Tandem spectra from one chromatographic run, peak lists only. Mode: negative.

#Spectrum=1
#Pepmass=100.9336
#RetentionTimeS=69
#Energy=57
50.916 : 49
53.023 : 47
59.974 : 47
100.934 : 100

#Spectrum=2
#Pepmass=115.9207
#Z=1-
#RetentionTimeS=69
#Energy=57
60.620 : 3
65.355 : 3
71.508 : 4
81.659 : 4
98.415 : 4
99.926 : 83
115.921 : 100

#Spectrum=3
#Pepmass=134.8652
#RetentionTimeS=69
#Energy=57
77.097 : 1
82.956 : 1
134.865 : 100

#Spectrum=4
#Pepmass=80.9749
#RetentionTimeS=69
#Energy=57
52.208 : 95
54.720 : 88
58.467 : 99
60.948 : 98
61.456 : 100
67.978 : 92

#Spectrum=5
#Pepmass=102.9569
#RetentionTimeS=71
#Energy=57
53.431 : 49
73.720 : 52
80.452 : 50
80.634 : 58
87.925 : 100

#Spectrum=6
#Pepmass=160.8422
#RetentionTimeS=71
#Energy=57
160.803 : 1
160.842 : 100
160.867 : 1
160.873 : 1

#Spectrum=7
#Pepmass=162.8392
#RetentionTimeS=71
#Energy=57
92.996 : 1
118.993 : 1
119.050 : 1
162.839 : 100

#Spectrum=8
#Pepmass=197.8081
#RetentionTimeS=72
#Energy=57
160.842 : 39
162.839 : 100
197.808 : 87

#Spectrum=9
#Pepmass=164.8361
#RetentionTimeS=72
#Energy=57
78.999 : 1
79.957 : 1
116.996 : 1
164.836 : 100

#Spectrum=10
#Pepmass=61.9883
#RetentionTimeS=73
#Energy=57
61.988 : 100

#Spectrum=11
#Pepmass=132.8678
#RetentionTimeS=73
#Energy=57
55.952 : 1
55.994 : 2
99.926 : 1
104.915 : 2
115.921 : 5
132.868 : 100

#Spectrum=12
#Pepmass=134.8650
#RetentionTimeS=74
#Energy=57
56.467 : 1
66.142 : 1
79.043 : 1
83.535 : 1
118.445 : 1
134.865 : 100

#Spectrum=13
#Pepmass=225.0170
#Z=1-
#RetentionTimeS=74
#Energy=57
66.897 : 36
74.978 : 41
75.022 : 42
92.996 : 45
96.960 : 39
192.093 : 42
204.989 : 100

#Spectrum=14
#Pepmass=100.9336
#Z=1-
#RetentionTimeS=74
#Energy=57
60.709 : 37
61.176 : 34
100.934 : 100

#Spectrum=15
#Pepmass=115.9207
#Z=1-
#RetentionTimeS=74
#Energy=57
56.767 : 3
99.926 : 77
115.921 : 100

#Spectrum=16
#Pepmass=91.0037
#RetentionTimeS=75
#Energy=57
90.934 : 100

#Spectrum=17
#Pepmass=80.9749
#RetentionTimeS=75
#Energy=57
56.159 : 87
68.241 : 85
75.911 : 100

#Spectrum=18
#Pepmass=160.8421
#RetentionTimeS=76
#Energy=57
160.799 : 1
160.842 : 100
160.876 : 2

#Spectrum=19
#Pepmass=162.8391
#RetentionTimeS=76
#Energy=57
92.996 : 2
118.992 : 3
119.050 : 1
142.992 : 1
162.839 : 100

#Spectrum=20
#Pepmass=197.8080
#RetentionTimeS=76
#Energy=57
160.842 : 39
162.839 : 100
197.808 : 63

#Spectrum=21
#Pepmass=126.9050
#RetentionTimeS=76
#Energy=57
126.872 : 1
126.883 : 1
126.905 : 100
126.932 : 2

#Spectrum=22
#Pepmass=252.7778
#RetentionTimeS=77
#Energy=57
126.905 : 100
252.778 : 38

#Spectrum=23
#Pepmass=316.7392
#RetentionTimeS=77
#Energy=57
126.881 : 1
126.905 : 59
316.739 : 100

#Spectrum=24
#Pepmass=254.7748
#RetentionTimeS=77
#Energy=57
126.905 : 100
254.775 : 43

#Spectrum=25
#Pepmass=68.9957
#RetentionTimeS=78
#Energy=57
68.996 : 100

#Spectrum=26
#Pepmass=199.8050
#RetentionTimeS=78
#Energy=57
156.103 : 3
162.839 : 92
164.836 : 78
199.805 : 100

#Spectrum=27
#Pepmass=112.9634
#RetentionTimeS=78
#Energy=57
68.996 : 100

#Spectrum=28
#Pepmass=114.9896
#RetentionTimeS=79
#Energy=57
68.996 : 100
69.999 : 3
114.990 : 3

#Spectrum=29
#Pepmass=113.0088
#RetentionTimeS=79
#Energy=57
68.996 : 100

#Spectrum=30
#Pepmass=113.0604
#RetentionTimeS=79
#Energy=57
68.996 : 100

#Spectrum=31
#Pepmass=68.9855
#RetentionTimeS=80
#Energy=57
68.996 : 100

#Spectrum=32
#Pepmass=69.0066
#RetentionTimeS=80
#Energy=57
68.996 : 100

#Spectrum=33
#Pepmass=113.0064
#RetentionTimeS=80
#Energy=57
68.996 : 100

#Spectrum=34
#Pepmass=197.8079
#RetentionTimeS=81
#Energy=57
61.988 : 3
103.977 : 2
160.842 : 35
162.839 : 100
197.808 : 60

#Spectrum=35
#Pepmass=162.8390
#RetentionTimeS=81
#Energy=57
92.996 : 2
118.992 : 3
162.839 : 100

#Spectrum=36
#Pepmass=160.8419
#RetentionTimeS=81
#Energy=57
160.801 : 1
160.842 : 100
160.875 : 1

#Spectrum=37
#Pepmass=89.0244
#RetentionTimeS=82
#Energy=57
62.766 : 4
89.024 : 100

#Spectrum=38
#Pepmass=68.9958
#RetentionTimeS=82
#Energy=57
68.996 : 100

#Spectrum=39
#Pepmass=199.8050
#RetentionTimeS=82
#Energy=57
139.113 : 3
162.839 : 83
164.836 : 75
199.805 : 100

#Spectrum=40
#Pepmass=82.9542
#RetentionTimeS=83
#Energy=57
66.959 : 11
82.954 : 100

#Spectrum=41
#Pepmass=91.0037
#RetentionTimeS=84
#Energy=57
58.099 : 100

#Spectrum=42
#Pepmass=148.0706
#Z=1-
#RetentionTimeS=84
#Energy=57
65.999 : 3
102.035 : 1
120.076 : 1
148.071 : 100

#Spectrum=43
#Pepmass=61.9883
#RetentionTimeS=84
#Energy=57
61.988 : 100

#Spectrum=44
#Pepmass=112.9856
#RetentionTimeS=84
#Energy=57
68.996 : 100
112.985 : 3

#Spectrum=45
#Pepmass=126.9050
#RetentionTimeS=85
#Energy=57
83.050 : 1
89.910 : 1
97.907 : 1
111.005 : 1
126.905 : 100

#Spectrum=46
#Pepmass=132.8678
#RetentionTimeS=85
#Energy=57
88.117 : 2
132.868 : 100

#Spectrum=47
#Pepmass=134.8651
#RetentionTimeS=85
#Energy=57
112.041 : 1
134.865 : 100

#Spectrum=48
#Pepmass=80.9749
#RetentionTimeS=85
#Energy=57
52.148 : 100
52.981 : 84
61.165 : 88
68.057 : 76
70.391 : 100

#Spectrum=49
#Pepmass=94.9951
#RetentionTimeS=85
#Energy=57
67.030 : 10
84.007 : 7
94.995 : 100

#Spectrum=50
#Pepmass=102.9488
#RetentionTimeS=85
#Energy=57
87.925 : 100
88.417 : 51

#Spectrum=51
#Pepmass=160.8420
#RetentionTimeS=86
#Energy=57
73.030 : 1
137.060 : 1
160.842 : 100

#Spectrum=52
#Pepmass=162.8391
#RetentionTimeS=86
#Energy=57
63.953 : 1
77.891 : 1
92.996 : 4
118.992 : 8
123.149 : 1
142.993 : 2
162.839 : 100

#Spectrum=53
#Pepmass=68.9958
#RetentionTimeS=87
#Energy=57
55.972 : 1
68.996 : 100

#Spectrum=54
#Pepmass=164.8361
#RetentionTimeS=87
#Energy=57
54.947 : 2
77.400 : 2
99.767 : 2
164.836 : 100

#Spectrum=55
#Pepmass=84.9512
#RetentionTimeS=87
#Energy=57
63.356 : 1
68.956 : 12
84.951 : 100

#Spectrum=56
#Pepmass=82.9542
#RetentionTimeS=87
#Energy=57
66.959 : 11
82.954 : 100

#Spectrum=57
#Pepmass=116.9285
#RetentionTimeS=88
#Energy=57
59.014 : 100
73.029 : 9
99.926 : 50
116.929 : 75

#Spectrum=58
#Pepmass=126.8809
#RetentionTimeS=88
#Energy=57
77.962 : 14
126.883 : 100

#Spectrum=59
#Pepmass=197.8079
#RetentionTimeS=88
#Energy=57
61.988 : 11
103.920 : 2
141.912 : 4
152.031 : 2
160.842 : 38
162.839 : 100
197.808 : 61

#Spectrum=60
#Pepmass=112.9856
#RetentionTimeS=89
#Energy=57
68.996 : 100
112.986 : 4

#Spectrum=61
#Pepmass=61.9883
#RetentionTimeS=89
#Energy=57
61.988 : 100

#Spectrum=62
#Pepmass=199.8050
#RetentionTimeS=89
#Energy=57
52.064 : 4
56.902 : 4
99.926 : 21
128.164 : 3
135.132 : 4
146.158 : 4
151.823 : 4
162.839 : 100
164.836 : 91
199.805 : 98

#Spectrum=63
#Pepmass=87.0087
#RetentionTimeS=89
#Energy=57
87.009 : 100

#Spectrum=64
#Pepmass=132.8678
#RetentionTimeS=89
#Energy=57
56.169 : 1
58.565 : 1
79.469 : 1
132.868 : 100

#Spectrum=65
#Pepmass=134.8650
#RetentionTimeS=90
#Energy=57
98.853 : 1
134.865 : 100

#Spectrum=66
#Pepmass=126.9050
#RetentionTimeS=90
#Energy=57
67.897 : 1
126.905 : 100

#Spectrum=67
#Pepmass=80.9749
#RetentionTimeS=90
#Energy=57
53.007 : 79
53.998 : 76
54.062 : 100
61.892 : 68
62.889 : 68
72.940 : 81
76.050 : 73
79.094 : 75

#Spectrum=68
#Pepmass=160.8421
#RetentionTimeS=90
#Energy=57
160.810 : 1
160.842 : 100
160.881 : 1

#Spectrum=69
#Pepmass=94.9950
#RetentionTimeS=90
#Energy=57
76.970 : 20
78.981 : 13
94.995 : 100

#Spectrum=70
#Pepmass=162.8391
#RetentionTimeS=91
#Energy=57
92.996 : 1
118.993 : 2
162.839 : 100

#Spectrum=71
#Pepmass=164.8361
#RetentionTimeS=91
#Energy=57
56.983 : 1
116.995 : 1
164.836 : 100

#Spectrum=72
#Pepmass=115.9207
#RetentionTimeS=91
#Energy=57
51.233 : 6
73.145 : 7
99.926 : 94
115.921 : 100

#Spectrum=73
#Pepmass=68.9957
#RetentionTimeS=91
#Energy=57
68.996 : 100

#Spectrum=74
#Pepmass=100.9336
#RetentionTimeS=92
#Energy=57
57.034 : 100
100.933 : 27

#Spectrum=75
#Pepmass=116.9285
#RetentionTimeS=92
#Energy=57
59.014 : 100
99.926 : 31
116.928 : 45

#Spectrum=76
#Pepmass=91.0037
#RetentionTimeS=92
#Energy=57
59.821 : 100

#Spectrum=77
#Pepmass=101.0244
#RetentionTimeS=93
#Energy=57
57.034 : 100

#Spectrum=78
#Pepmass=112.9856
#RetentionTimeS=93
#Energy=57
68.996 : 100
112.986 : 3

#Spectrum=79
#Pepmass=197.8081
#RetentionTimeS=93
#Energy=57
160.842 : 38
162.839 : 100
197.808 : 66

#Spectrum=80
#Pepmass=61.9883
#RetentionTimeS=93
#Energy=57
61.988 : 100

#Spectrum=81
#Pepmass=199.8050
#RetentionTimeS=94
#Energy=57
99.926 : 14
162.839 : 92
164.836 : 79
199.805 : 100

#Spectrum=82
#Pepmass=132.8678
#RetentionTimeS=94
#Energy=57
56.081 : 2
85.884 : 2
115.921 : 6
132.868 : 100

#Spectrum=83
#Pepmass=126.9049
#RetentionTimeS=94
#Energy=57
126.882 : 5
126.905 : 100
126.934 : 1
127.040 : 1

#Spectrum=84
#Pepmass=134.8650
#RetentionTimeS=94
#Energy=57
99.925 : 3
134.865 : 100

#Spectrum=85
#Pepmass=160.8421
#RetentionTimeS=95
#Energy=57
116.929 : 1
125.873 : 1
160.842 : 100

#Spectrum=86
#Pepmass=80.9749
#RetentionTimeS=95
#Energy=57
53.967 : 89
54.825 : 89
57.534 : 85
65.901 : 100

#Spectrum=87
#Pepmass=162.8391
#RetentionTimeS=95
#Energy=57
92.996 : 2
116.929 : 1
118.993 : 3
142.992 : 1
162.839 : 100

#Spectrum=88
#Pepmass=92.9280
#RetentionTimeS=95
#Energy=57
92.928 : 100
92.996 : 67
93.046 : 54

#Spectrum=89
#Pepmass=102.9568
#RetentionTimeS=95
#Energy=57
54.262 : 69
56.312 : 72
65.865 : 79
87.925 : 100
91.642 : 84

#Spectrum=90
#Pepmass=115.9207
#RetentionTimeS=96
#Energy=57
68.975 : 3
99.926 : 78
115.921 : 100

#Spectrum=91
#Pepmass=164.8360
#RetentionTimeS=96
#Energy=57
118.151 : 2
121.029 : 2
147.045 : 2
164.836 : 100

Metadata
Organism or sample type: Homo sapiens
Acquired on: Thermo Q Exactive HF hybrid Orbitrap
Strain: A549
Material: A549 cells
Treatment: mock infection (DMEM only)
Time: 4 days
This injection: genotype: Human
Data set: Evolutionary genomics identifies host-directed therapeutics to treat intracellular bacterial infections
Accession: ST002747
